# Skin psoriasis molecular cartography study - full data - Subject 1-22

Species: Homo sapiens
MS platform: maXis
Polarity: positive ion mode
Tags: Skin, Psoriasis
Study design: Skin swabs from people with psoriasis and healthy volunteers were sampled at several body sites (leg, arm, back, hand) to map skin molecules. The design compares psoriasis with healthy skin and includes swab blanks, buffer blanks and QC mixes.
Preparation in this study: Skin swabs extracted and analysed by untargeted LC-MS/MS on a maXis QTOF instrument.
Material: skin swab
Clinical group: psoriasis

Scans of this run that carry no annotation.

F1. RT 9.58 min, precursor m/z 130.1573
mass: 130.1584, 85.0387
relative abundance: 100, 19

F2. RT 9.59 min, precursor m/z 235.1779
mass: 235.1784, 193.1145, 191.0139, 190.0253, 169.0350, 140.0795, 105.0029, 104.0135, 86.0980
relative abundance: 100, 4, 9, 3, 4, 5, 4, 7, 37

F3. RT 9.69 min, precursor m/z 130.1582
mass: 130.1587, 119.9541
relative abundance: 100, 6

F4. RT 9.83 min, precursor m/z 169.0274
mass: 167.1171, 152.0201, 151.0150, 124.0716
relative abundance: 86, 83, 100, 75

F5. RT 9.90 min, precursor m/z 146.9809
mass: 146.9838, 141.9850, 123.9634, 104.0107
relative abundance: 99, 25, 100, 15

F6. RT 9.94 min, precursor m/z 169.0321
mass: 169.0315, 152.0042, 151.0109, 132.8910
relative abundance: 100, 17, 19, 7

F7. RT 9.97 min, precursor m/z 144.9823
mass: 144.9807, 131.9588, 123.1302, 121.9653, 104.0447, 103.0502, 85.0401
relative abundance: 100, 7, 4, 97, 12, 18, 9
